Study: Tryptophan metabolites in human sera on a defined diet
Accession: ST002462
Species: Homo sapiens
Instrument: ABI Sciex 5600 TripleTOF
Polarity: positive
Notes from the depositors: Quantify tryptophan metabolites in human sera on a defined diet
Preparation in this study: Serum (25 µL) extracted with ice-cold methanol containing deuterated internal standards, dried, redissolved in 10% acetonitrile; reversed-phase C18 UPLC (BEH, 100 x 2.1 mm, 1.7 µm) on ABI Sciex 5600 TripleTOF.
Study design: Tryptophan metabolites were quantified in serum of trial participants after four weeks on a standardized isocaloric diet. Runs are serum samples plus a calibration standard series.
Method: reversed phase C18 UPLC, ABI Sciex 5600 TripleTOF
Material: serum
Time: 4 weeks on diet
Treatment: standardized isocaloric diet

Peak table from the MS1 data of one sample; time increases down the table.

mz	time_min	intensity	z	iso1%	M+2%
320.291	13.57	6.8e3	1	27	-
315.252	13.57	3.6e3	-	-	-
263.265	13.57	2.4e3	1	25	-
229.167	13.57	1.4e3	-	-	-
307.297	13.57	9.1e2	1	33	-
245.252	13.57	8.8e2	-	-	-
293.242	13.57	6.7e2	-	-	-
411.318	13.61	1.3e3	-	-	-
122.107	13.61	1.3e3	-	-	-
366.274	13.61	6.6e2	2	60	-
478.348	13.65	3.8e3	1	23	-
413.314	13.65	2.9e3	-	-	-
483.863	13.65	1.3e3	2	39	-
494.887	13.65	7.0e2	-	-	-
472.367	13.69	1.3e3	2	55	-
480.883	13.69	1.2e3	2	67	-
482.381	13.72	6.9e4	1	31	-
408.354	13.72	5.2e3	1	26	-
244.216	13.72	4.0e3	1	13	-
461.345	13.72	2.8e3	2	48	-
458.866	13.72	1.2e3	2	56	-
221.197	13.72	1.1e3	-	-	-
211.190	13.72	1.1e3	1	17	-
250.204	13.72	1.0e3	-	-	-
209.175	13.72	9.7e2	-	-	-
362.344	13.72	9.3e2	-	-	-
227.187	13.72	8.2e2	-	-	-
193.177	13.72	7.8e2	-	-	-
266.200	13.72	6.7e2	-	-	-
228.219	13.76	7.6e3	1	12	-
439.331	13.76	3.3e3	2	37	-
257.254	13.76	2.6e3	-	-	-
226.203	13.76	2.6e3	1	15	-
450.353	13.76	1.4e3	2	46	-
428.336	13.76	1.2e3	2	50	-
436.851	13.76	1.2e3	2	58	-
198.204	13.76	6.5e2	-	-	-
478.348	13.80	3.5e4	-	-	-
499.384	13.80	2.5e3	-	-	-
291.679	13.80	6.8e2	-	-	-
460.336	13.80	6.5e2	-	-	-
279.677	13.84	2.2e3	-	-	-
489.395	13.88	2.2e3	-	-	-
417.314	13.88	1.6e3	-	-	-
467.411	13.88	8.4e2	-	-	-
395.296	13.92	1.5e3	2	47	-
373.281	13.92	1.0e3	2	35	-
496.396	13.95	1.3e5	1	44	8
454.345	13.95	2.1e3	-	-	-
277.246	13.95	1.5e3	-	-	-
295.259	13.95	1.2e3	-	-	-
467.330	13.95	1.1e3	-	-	-
498.915	13.95	7.5e2	-	-	-
296.291	13.99	6.8e3	1	22	3
318.275	13.99	3.6e3	1	22	-
490.370	13.99	3.5e3	2	55	-
479.378	13.99	1.8e3	2	44	-
487.892	13.99	1.6e3	2	48	-
432.367	14.03	1.4e3	1	40	-
235.193	14.03	1.4e3	-	-	-
278.277	14.03	8.0e2	-	-	-
411.818	14.03	7.9e2	2	56	-
279.262	14.03	7.8e2	-	-	-
468.354	14.07	2.9e3	2	49	-
446.337	14.07	2.4e3	2	35	-
451.282	14.07	1.8e3	-	-	-
457.360	14.07	1.4e3	2	46	-
427.317	14.07	1.2e3	-	-	-
465.875	14.07	1.2e3	2	64	-
435.346	14.07	8.6e2	2	52	-
343.286	14.07	8.2e2	-	-	-
443.860	14.07	7.6e2	2	60	-
424.351	14.07	6.6e2	-	-	-
257.201	14.07	6.4e2	-	-	-
499.404	14.15	5.5e3	-	-	-
454.344	14.15	3.4e3	-	-	-
267.676	14.15	1.5e3	2	32	-
67.033	14.15	7.5e2	-	-	-
496.396	14.18	1.5e5	-	-	-
497.398	14.18	1.2e5	-	-	-
478.384	14.18	1.8e3	-	-	-
424.322	14.22	1.6e3	2	44	-
480.366	14.22	1.3e3	-	-	-
365.177	14.22	1.0e3	-	-	-
432.318	14.22	7.2e2	-	-	-
445.363	14.26	1.4e3	-	-	-
489.396	14.26	8.3e2	-	-	-
281.279	14.26	7.7e2	1	15	-
357.302	14.26	6.1e2	-	-	-
447.398	14.26	6.0e2	-	-	-
320.291	14.30	2.7e3	-	-	-
298.306	14.30	2.1e3	-	-	-
280.293	14.30	1.8e3	-	-	-
402.305	14.30	1.1e3	-	-	-
335.163	14.34	6.4e3	-	-	-
313.178	14.34	1.5e3	-	-	-
205.106	14.34	1.4e3	-	-	-
219.196	14.38	1.5e3	-	-	-
497.880	14.38	1.2e3	1	14	-
486.385	14.38	1.1e3	2	46	-
